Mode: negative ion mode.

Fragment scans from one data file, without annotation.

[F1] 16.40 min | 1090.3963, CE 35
#ProductMz | norm. int. %
461.1675 | 3
559.1678 | 7
576.1942 | 4
673.2102 | 28
674.2128 | 6
691.2208 | 4
1054.3738 | 31
1055.3732 | 7
1072.3849 | 100
1073.3866 | 27

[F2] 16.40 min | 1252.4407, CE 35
#ProductMz | norm. int. %
616.1685 | 6
783.2594 | 5
865.3030 | 51
866.3047 | 16
887.2853 | 51
888.2889 | 14
905.2920 | 10
1037.3245 | 14
1038.3284 | 4
1067.3344 | 5
1072.3646 | 5
1090.3754 | 100
1091.3783 | 37
1204.4176 | 22
1222.4231 | 18
1223.4279 | 6
1234.4315 | 29
1235.4340 | 8

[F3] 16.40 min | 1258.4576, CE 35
#ProductMz | norm. int. %
524.2115 | 21
581.2324 | 15
592.2367 | 9
630.2125 | 10
649.2589 | 6
774.3057 | 9
871.3203 | 100
872.3243 | 27
889.3320 | 7
893.3018 | 22
894.3047 | 8
1042.3800 | 11
1096.3918 | 91
1097.3945 | 30
1210.4353 | 14
1228.4424 | 10
1229.4423 | 6
1240.4435 | 15

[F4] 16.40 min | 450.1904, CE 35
#ProductMz | norm. int. %
131.0868 | 3
149.0974 | 25
150.1006 | 2
152.9959 | 3
173.0607 | 2
175.0766 | 11
193.0872 | 25
194.0904 | 2
211.0975 | 2
224.0694 | 8
225.1133 | 12
242.0798 | 4
282.1711 | 2
304.9138 | 3
391.1161 | 21
392.1195 | 3
418.1633 | 100
419.1667 | 13

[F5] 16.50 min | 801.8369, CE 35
#ProductMz | norm. int. %
713.7975 | 1
714.2977 | 1
742.5362 | 2
761.8298 | 5
762.3329 | 6
762.8338 | 3
770.8362 | 47
771.3376 | 40
771.8388 | 16
779.8416 | 100
780.3430 | 71
780.8446 | 24

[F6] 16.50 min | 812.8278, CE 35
#ProductMz | norm. int. %
724.7865 | 3
725.2891 | 3
772.8220 | 2
773.3229 | 3
773.8232 | 2
781.8270 | 34
782.3287 | 29
782.8299 | 12
790.8325 | 100
791.3340 | 75
791.8350 | 25

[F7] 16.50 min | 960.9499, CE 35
#ProductMz | norm. int. %
403.1734 | 7
457.1826 | 2
500.1895 | 8
501.1921 | 2
518.1999 | 53
519.2032 | 14
520.2054 | 2
535.2254 | 2
743.2846 | 2
933.9338 | 25
934.4346 | 31
934.9345 | 15
935.4343 | 2
936.9447 | 2
942.9393 | 100
943.4400 | 95
943.9401 | 42
944.4402 | 13

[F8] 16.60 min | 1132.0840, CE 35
#ProductMz | norm. int. %
976.5207 | 11
985.9952 | 24
986.4965 | 24
986.9975 | 11
1095.0638 | 22
1095.5651 | 29
1096.0660 | 23
1096.5676 | 13
1108.5687 | 17
1109.0679 | 14
1110.0688 | 29
1110.5703 | 31
1111.0713 | 23
1111.5730 | 13
1117.0769 | 86
1117.5780 | 100
1118.0791 | 51
1118.5801 | 14

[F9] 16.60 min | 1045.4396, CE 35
#ProductMz | norm. int. %
464.1939 | 2
508.2208 | 2
544.1829 | 16
545.1862 | 3
588.2100 | 12
589.2128 | 2
658.2604 | 6
702.2884 | 11
720.2994 | 11
816.3310 | 2
834.3408 | 3
983.3999 | 29
984.4036 | 8
1001.4099 | 14
1002.4125 | 2
1009.4152 | 9
1027.4259 | 100
1028.4264 | 26

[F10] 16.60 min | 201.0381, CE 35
#ProductMz | norm. int. %
89.0245 | 100
90.0278 | 2
121.0295 | 4
139.1124 | 2
155.9514 | 1
156.9593 | 2
157.9420 | 1
157.9671 | 2
172.8858 | 4
172.9375 | 1
183.1019 | 1

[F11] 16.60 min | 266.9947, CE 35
#ProductMz | norm. int. %
109.0292 | 2
119.0501 | 2
136.9225 | 1
172.9911 | 2
187.0376 | 8
194.9734 | 4
199.0071 | 12
201.0227 | 25
208.8449 | 1
221.8424 | 7
221.9856 | 2
222.0354 | 2
223.0047 | 3
224.0307 | 5
238.8855 | 2
241.0151 | 100
242.0186 | 8

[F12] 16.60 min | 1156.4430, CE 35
#ProductMz | norm. int. %
566.2260 | 1
695.2691 | 4
793.2675 | 2
810.2938 | 2
827.3216 | 5
889.2970 | 1
907.2040 | 1
907.3099 | 90
908.3131 | 36
925.3234 | 6
942.3460 | 1
1120.4202 | 50
1121.4237 | 19
1138.4320 | 100
1139.4340 | 31

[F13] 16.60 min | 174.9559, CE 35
#ProductMz | norm. int. %
146.9609 | 100
147.9642 | 1

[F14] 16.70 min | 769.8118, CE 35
#ProductMz | norm. int. %
670.7730 | 22
671.2749 | 17
679.7784 | 100
680.2800 | 66
680.7808 | 17
688.7837 | 73
689.2850 | 41
689.7869 | 12
706.7836 | 20
707.2853 | 16
715.7888 | 63
716.2904 | 45
716.7919 | 15
724.7941 | 35
725.2959 | 22
751.7995 | 50
752.3009 | 33
760.8047 | 31

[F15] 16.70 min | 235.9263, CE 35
#ProductMz | norm. int. %
101.9409 | 37
145.9306 | 100
146.9316 | 1
166.9240 | 2

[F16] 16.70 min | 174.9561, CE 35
#ProductMz | norm. int. %
146.9610 | 100

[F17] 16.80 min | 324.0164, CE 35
#ProductMz | norm. int. %
113.0243 | 1
188.9490 | 2
212.0021 | 100
213.0057 | 6
233.9839 | 1
245.0718 | 2

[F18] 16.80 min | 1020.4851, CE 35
#ProductMz | norm. int. %
677.3630 | 4
791.4409 | 20
792.4428 | 9
840.3774 | 2
920.3675 | 86
921.3706 | 48
922.3727 | 11
1002.4722 | 9
1002.9674 | 27
1003.4666 | 12
1003.9686 | 5
1011.4773 | 100
1011.9789 | 69
1012.4805 | 13
1012.9858 | 1

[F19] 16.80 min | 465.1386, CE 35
#ProductMz | norm. int. %
175.0251 | 6
328.9580 | 2
396.8895 | 2
396.9425 | 6
397.0029 | 1
397.1502 | 100
398.1536 | 15
419.1320 | 4

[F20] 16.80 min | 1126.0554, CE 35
#ProductMz | norm. int. %
716.3735 | 12
721.3394 | 12
721.8404 | 11
743.3528 | 10
746.3835 | 60
747.3861 | 21
1086.5278 | 15
1087.0258 | 11
1095.0344 | 85
1095.5353 | 98
1096.0364 | 58
1096.5370 | 12
1104.0405 | 11
1104.5408 | 11
1108.0417 | 54
1108.5392 | 100
1109.0391 | 70
1109.5382 | 27

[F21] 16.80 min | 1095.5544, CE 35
#ProductMz | norm. int. %
981.4950 | 34
1073.8763 | 35
1074.2094 | 39
1074.5424 | 24
1075.8767 | 20
1076.2097 | 19
1077.8754 | 40
1078.2083 | 49
1078.5426 | 30
1078.8748 | 17
1079.5460 | 56
1079.8794 | 100
1080.2139 | 78
1080.5469 | 39
1083.5455 | 70
1083.8796 | 99
1084.2130 | 82
1084.5472 | 34

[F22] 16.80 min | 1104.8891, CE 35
#ProductMz | norm. int. %
837.4460 | 13
837.9476 | 14
846.4514 | 20
846.9525 | 17
895.9518 | 9
1081.5396 | 11
1083.2106 | 13
1083.5446 | 12
1086.8759 | 44
1087.2092 | 100
1087.5435 | 94
1087.8770 | 54
1088.2094 | 24
1089.2119 | 10
1092.8792 | 69
1093.2128 | 100
1093.5461 | 69
1093.8784 | 20

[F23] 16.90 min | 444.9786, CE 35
#ProductMz | norm. int. %
198.8988 | 10
212.0020 | 4
221.9841 | 13
233.9839 | 5
245.0719 | 55
246.0754 | 7
249.9791 | 32
313.9408 | 92
314.9442 | 6
325.0286 | 17
341.0233 | 10
353.0214 | 2
363.0055 | 6
365.0210 | 100
366.0241 | 13
376.8421 | 1
376.9388 | 7
399.0947 | 2

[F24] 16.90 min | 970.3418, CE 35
#ProductMz | norm. int. %
608.2347 | 8
706.2356 | 42
707.2376 | 11
723.2626 | 5
724.2522 | 1
741.2731 | 4
926.3424 | 1
934.3202 | 24
935.3189 | 4
951.3487 | 2
952.3323 | 100
953.3332 | 30

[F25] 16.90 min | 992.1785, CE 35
#ProductMz | norm. int. %
741.3693 | 12
785.3945 | 19
965.4942 | 14
965.8275 | 25
966.1619 | 27
966.4942 | 18
971.4967 | 52
971.8306 | 75
972.1646 | 82
972.4983 | 61
972.8327 | 29
974.4987 | 12
976.1715 | 11
976.5022 | 20
980.1691 | 56
980.5018 | 100
980.8351 | 71
981.1681 | 35

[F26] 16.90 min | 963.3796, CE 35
#ProductMz | norm. int. %
420.1502 | 3
524.2119 | 10
525.2151 | 2
581.2340 | 7
582.2367 | 1
592.2382 | 3
649.2592 | 3
774.3045 | 3
778.2716 | 2
871.3202 | 100
872.3230 | 26
945.3691 | 10
946.3740 | 3

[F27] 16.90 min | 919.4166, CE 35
#ProductMz | norm. int. %
747.3670 | 1
827.3566 | 5
828.3596 | 1
883.3940 | 3
901.4043 | 100
902.4071 | 27

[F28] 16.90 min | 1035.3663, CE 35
#ProductMz | norm. int. %
637.2607 | 2
659.2418 | 2
788.2866 | 6
789.2893 | 2
806.2962 | 2
886.2903 | 5
903.3137 | 16
904.3121 | 3
920.3397 | 6
921.3414 | 2
982.3138 | 4
983.3199 | 2
999.3389 | 3
1000.3293 | 40
1001.3303 | 5
1001.3345 | 2
1017.3549 | 100
1018.3565 | 35

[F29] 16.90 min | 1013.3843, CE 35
#ProductMz | norm. int. %
637.2618 | 9
638.2652 | 3
748.2934 | 2
766.3037 | 9
767.3060 | 2
784.3144 | 2
864.3043 | 6
865.3086 | 2
881.3307 | 8
882.3339 | 3
898.3576 | 5
960.3384 | 3
977.3627 | 7
978.3478 | 32
979.3499 | 12
995.3728 | 100
996.3754 | 33
997.3598 | 2

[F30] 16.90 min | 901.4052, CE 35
#ProductMz | norm. int. %
398.1677 | 21
399.1717 | 1
469.2049 | 3
600.2987 | 3
715.3436 | 1
747.3678 | 3
784.3247 | 2
809.3468 | 12
810.3501 | 5
827.3565 | 100
828.3593 | 32
883.3942 | 43
884.3968 | 14

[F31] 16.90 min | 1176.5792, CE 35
#ProductMz | norm. int. %
746.3836 | 35
747.3861 | 11
771.8628 | 14
772.3648 | 11
793.8761 | 13
1124.0459 | 10
1136.5552 | 12
1137.0531 | 19
1137.5516 | 12
1145.5583 | 88
1146.0591 | 100
1146.5597 | 46
1154.5645 | 11
1155.0658 | 11
1158.5658 | 48
1159.0641 | 66
1159.5635 | 41
1160.0613 | 10

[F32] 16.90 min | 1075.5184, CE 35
#ProductMz | norm. int. %
433.2059 | 3
561.2645 | 31
562.2688 | 5
573.2646 | 10
591.2753 | 11
603.2714 | 6
731.3248 | 3
985.3594 | 7
1015.4965 | 17
1016.4959 | 9
1027.4958 | 17
1028.4998 | 6
1029.3223 | 6
1030.3285 | 5
1045.5063 | 100
1046.5084 | 33
1057.5048 | 20
1058.5078 | 8

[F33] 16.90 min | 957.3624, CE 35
#ProductMz | norm. int. %
436.1147 | 5
768.2876 | 3
772.2569 | 5
773.2615 | 2
865.3036 | 100
866.3066 | 33
883.3149 | 1
939.3516 | 80
940.3546 | 21

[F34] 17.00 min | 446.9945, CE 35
#ProductMz | norm. int. %
212.0025 | 100
213.0061 | 6
242.9438 | 1
245.0722 | 1
310.9310 | 2
314.9477 | 2
315.9358 | 1
366.0244 | 1
378.9180 | 3
379.9139 | 2

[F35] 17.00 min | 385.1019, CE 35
#ProductMz | norm. int. %
248.9603 | 5
316.8878 | 4
316.9470 | 3
317.1140 | 6
321.0854 | 21
322.0888 | 4
339.0959 | 100
339.9808 | 2
340.0995 | 11

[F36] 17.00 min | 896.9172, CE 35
#ProductMz | norm. int. %
805.8702 | 3
806.3720 | 5
850.3935 | 2
856.8922 | 6
857.3931 | 6
859.3994 | 7
859.9007 | 6
865.8969 | 8
866.3972 | 6
866.8997 | 4
869.8997 | 10
870.4003 | 12
870.9009 | 6
878.9044 | 100
879.4059 | 88
879.9068 | 35
887.9100 | 21
888.4112 | 6

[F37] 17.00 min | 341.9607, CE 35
#ProductMz | norm. int. %
164.9174 | 2
210.9944 | 12
212.0022 | 14
252.8293 | 1
261.0668 | 7
263.0825 | 6
274.8852 | 2
274.9028 | 1
295.9545 | 100
296.9575 | 7
323.8555 | 2

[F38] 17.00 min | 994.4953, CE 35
#ProductMz | norm. int. %
740.8529 | 11
741.3550 | 7
775.9199 | 8
776.4211 | 7
784.9267 | 7
790.9253 | 18
791.4268 | 15
855.4464 | 8
855.9474 | 7
858.4466 | 12
970.4822 | 13
970.9837 | 13
971.4839 | 8
976.9837 | 7
979.4874 | 98
979.9888 | 100
980.4897 | 46
980.9907 | 7

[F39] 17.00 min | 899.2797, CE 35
#ProductMz | norm. int. %
479.1931 | 5
501.1754 | 4
523.1563 | 8
652.1990 | 11
653.2021 | 2
670.2082 | 8
671.2126 | 2
749.2146 | 6
750.2075 | 4
767.2255 | 33
768.2284 | 9
784.2520 | 5
863.2606 | 2
864.2415 | 26
865.2444 | 8
879.2723 | 6
881.2674 | 100
882.2677 | 30

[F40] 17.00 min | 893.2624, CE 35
#ProductMz | norm. int. %
646.1828 | 6
664.1917 | 2
743.1969 | 2
744.1872 | 3
761.2090 | 39
762.2116 | 13
778.2389 | 3
857.2428 | 2
858.2258 | 13
859.2233 | 2
875.2516 | 100
876.2536 | 31

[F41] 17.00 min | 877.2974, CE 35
#ProductMz | norm. int. %
501.1756 | 1
519.1848 | 2
630.2162 | 5
631.2208 | 1
648.2276 | 3
727.2333 | 1
728.2199 | 3
745.2436 | 12
746.2473 | 5
762.2704 | 7
763.2740 | 2
824.2489 | 2
825.2468 | 1
841.2762 | 8
842.2609 | 22
843.2632 | 8
859.2862 | 100
860.2869 | 35

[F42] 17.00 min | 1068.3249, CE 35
#ProductMz | norm. int. %
837.3045 | 17
838.3063 | 2
855.3148 | 100
856.3180 | 26

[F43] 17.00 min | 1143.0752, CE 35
#ProductMz | norm. int. %
976.5195 | 7
996.9856 | 28
997.4874 | 27
997.9859 | 11
1106.0543 | 30
1106.5559 | 39
1107.0569 | 24
1112.5520 | 5
1119.5612 | 8
1120.0594 | 7
1121.0602 | 26
1121.5602 | 27
1122.0630 | 16
1122.5662 | 7
1128.0686 | 85
1128.5695 | 100
1129.0706 | 60
1129.5731 | 20

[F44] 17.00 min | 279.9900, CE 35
#ProductMz | norm. int. %
212.0021 | 100
213.0057 | 7
234.9326 | 2
235.0872 | 2
251.0825 | 1
261.8459 | 1

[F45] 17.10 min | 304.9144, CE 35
#ProductMz | norm. int. %
146.9612 | 6
174.9560 | 100
175.9594 | 2
276.9189 | 5

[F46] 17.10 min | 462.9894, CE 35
#ProductMz | norm. int. %
198.8988 | 6
199.9069 | 8
212.0025 | 40
216.9096 | 38
217.0772 | 11
233.9843 | 5
235.0879 | 30
251.9949 | 5
263.0827 | 100
264.0861 | 13
267.9599 | 20
285.0645 | 15
331.9221 | 5
331.9513 | 7
343.0393 | 5
365.0212 | 9
394.8311 | 6
417.8838 | 7

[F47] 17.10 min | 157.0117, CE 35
#ProductMz | norm. int. %
89.0242 | 100
90.0273 | 2

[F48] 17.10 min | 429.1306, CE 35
#ProductMz | norm. int. %
193.0354 | 36
194.0387 | 2
386.1240 | 100
387.1274 | 17

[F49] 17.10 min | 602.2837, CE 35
#ProductMz | norm. int. %
558.2563 | 100
559.2590 | 21

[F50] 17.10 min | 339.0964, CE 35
#ProductMz | norm. int. %
228.0276 | 9
295.1062 | 9
296.0904 | 3
310.9154 | 2
311.0711 | 8
321.0853 | 100
321.1927 | 4
322.0887 | 13
324.0425 | 2
329.0816 | 3

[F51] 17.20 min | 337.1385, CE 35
#ProductMz | norm. int. %
201.0379 | 5
268.8684 | 7
269.0352 | 1
269.1505 | 100
270.1540 | 10
283.0474 | 2

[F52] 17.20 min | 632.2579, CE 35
#ProductMz | norm. int. %
227.1037 | 4
239.0673 | 9
275.1037 | 58
276.1071 | 5
293.1143 | 4
338.1351 | 6
342.1460 | 4
356.1459 | 3
386.1356 | 53
387.1388 | 7
404.1460 | 64
405.1496 | 7
485.2037 | 7
503.2142 | 4
570.2563 | 3
596.2352 | 5
614.2458 | 100
615.2488 | 16

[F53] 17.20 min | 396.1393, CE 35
#ProductMz | norm. int. %
175.0247 | 28
210.0380 | 7
221.0792 | 6
251.0648 | 83
252.0686 | 10
252.0877 | 20
294.1068 | 38
320.1225 | 86
321.1257 | 12
328.8609 | 9
328.9033 | 26
328.9576 | 17
328.9771 | 17
338.1330 | 100
339.1357 | 17
352.1484 | 37
364.1664 | 88
365.1696 | 15

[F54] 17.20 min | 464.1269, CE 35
#ProductMz | norm. int. %
396.1384 | 100
397.1415 | 19

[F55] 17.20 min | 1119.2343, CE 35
#ProductMz | norm. int. %
980.9813 | 27
981.4824 | 28
1005.1837 | 34
1005.5171 | 28
1097.5552 | 43
1097.8885 | 41
1098.2214 | 27
1099.5560 | 29
1101.5543 | 46
1101.8870 | 51
1102.2201 | 35
1103.2253 | 61
1103.5590 | 100
1103.8925 | 80
1104.2260 | 49
1107.2257 | 26
1107.5580 | 37
1107.8912 | 25

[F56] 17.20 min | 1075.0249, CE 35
#ProductMz | norm. int. %
883.9208 | 9
884.4208 | 10
892.9277 | 8
1034.9993 | 19
1035.5002 | 23
1036.0004 | 15
1044.0043 | 29
1044.5056 | 32
1045.0062 | 19
1045.5065 | 9
1048.0067 | 9
1048.5054 | 14
1049.0068 | 8
1053.0111 | 6
1057.0125 | 89
1057.5134 | 100
1058.0137 | 47
1058.5133 | 10

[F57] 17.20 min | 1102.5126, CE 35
#ProductMz | norm. int. %
1035.9841 | 7
1050.4879 | 39
1050.9893 | 51
1051.4900 | 29
1057.4932 | 10
1065.4929 | 95
1065.9944 | 100
1066.4952 | 50
1066.9958 | 7
1072.4991 | 28
1073.0002 | 17
1073.5054 | 8
1080.4987 | 65
1080.9994 | 58
1081.5013 | 29
1087.5055 | 52
1088.0072 | 55
1088.5082 | 14

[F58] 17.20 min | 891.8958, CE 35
#ProductMz | norm. int. %
813.3125 | 15
814.2980 | 22
847.4348 | 12
851.8691 | 17
852.3659 | 26
852.8637 | 16
860.8736 | 100
861.3745 | 87
861.8729 | 28
868.9486 | 34
869.4484 | 40
869.8779 | 64
869.9535 | 16
870.3784 | 47
870.8803 | 12
873.8819 | 54
874.3783 | 68
874.8761 | 34

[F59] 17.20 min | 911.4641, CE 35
#ProductMz | norm. int. %
312.1313 | 11
313.1316 | 2
384.1682 | 3
441.1886 | 100
442.1927 | 9
543.3142 | 3
554.2746 | 3
555.2570 | 15
614.3515 | 5
636.3134 | 15
654.3237 | 4
765.3553 | 19
766.3619 | 2
782.4125 | 2
849.4616 | 3
893.4519 | 22
894.4543 | 4

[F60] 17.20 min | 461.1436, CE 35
#ProductMz | norm. int. %
216.1156 | 1
284.1029 | 2
285.1108 | 100
286.1142 | 12
334.0669 | 5
434.0417 | 1
443.1320 | 2

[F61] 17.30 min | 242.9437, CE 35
#ProductMz | norm. int. %
174.9560 | 100
175.9593 | 3

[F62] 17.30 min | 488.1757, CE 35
#ProductMz | norm. int. %
338.1221 | 1
352.9183 | 2
356.1326 | 1
376.1612 | 2
398.1430 | 65
399.1465 | 9
420.1873 | 100
420.8400 | 3
420.9053 | 2
421.1906 | 16
444.1482 | 3

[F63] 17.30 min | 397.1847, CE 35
#ProductMz | norm. int. %
209.0792 | 100
210.0824 | 6
249.0574 | 2
329.0080 | 10
330.0410 | 3
354.0384 | 2
379.1593 | 3

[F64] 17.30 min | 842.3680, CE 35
#ProductMz | norm. int. %
513.2311 | 5
784.8513 | 4
806.8381 | 8
807.3394 | 7
809.8480 | 8
810.3465 | 5
815.3504 | 9
815.8444 | 33
816.3445 | 28
816.8442 | 11
818.3553 | 7
818.8559 | 6
824.3553 | 64
824.8519 | 100
825.3510 | 59
825.8505 | 18
833.3595 | 30
833.8604 | 11

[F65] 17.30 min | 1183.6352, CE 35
#ProductMz | norm. int. %
814.4206 | 60
815.4238 | 24
925.4867 | 15
925.9882 | 15
981.0036 | 16
981.5039 | 16
989.5157 | 97
990.0169 | 100
990.5180 | 49
1045.5311 | 21
1054.0374 | 42
1054.5376 | 45
1055.0388 | 22
1097.0731 | 17
1097.5754 | 18
1162.6208 | 22
1163.1216 | 27
1163.6223 | 14

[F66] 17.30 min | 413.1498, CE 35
#ProductMz | norm. int. %
225.0527 | 1
243.0549 | 8
277.0666 | 2
319.1325 | 2
344.9945 | 3
345.0539 | 9
345.1317 | 4
346.0574 | 1
351.1489 | 1
368.2265 | 1
368.9763 | 2
369.1594 | 1
387.0733 | 1
395.1383 | 100
396.1416 | 13

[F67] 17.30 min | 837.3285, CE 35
#ProductMz | norm. int. %
541.1545 | 1
722.3004 | 4
784.2800 | 4
801.3050 | 19
802.2910 | 22
803.2918 | 5
819.3151 | 100
820.3179 | 21

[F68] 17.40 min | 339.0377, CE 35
#ProductMz | norm. int. %
245.0505 | 2
271.0498 | 100
272.0531 | 7
310.9165 | 1
321.1929 | 2

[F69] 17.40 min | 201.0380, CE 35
#ProductMz | norm. int. %
89.0242 | 100
90.0273 | 2
101.0239 | 1
130.0867 | 1
139.1123 | 4
157.1228 | 4
183.1020 | 1

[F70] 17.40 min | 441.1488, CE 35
#ProductMz | norm. int. %
141.0916 | 2
181.0843 | 4
183.0999 | 1
209.0792 | 100
210.0826 | 6
249.0722 | 2
304.9137 | 4
372.9014 | 2
373.0346 | 3
399.1609 | 1
423.2025 | 1

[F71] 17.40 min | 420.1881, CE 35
#ProductMz | norm. int. %
113.0245 | 1
145.0507 | 2
175.0612 | 3
184.0980 | 5
316.1400 | 6
334.1506 | 19
335.1539 | 2
352.8537 | 4
352.9181 | 4
352.9393 | 2
376.1610 | 100
377.1644 | 12
402.1766 | 57
403.1800 | 8

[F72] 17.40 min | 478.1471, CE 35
#ProductMz | norm. int. %
203.0091 | 3
342.8908 | 7
376.1612 | 11
392.0661 | 5
398.1431 | 20
402.1770 | 4
404.8158 | 3
409.8767 | 4
410.8077 | 3
410.8777 | 13
420.1874 | 100
421.1905 | 16
432.8928 | 5
433.0231 | 3
434.1197 | 46
435.1236 | 4
459.8311 | 7
460.1341 | 4

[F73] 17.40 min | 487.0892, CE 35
#ProductMz | norm. int. %
154.9962 | 14
171.1030 | 9
215.0175 | 29
241.0121 | 9
307.0952 | 14
309.6811 | 2
315.0487 | 12
350.9439 | 6
386.1247 | 12
398.1422 | 6
408.1058 | 64
409.1096 | 8
420.1867 | 8
429.1301 | 90
430.1336 | 18
444.0824 | 60
451.1115 | 100
452.1144 | 14

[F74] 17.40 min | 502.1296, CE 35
#ProductMz | norm. int. %
174.9549 | 6
175.0242 | 55
242.9424 | 5
304.9130 | 4
365.8874 | 6
366.8733 | 2
433.8748 | 5
433.9495 | 18
434.8711 | 100
434.8985 | 1
434.9527 | 7
456.9361 | 7
482.9344 | 4
485.1338 | 4
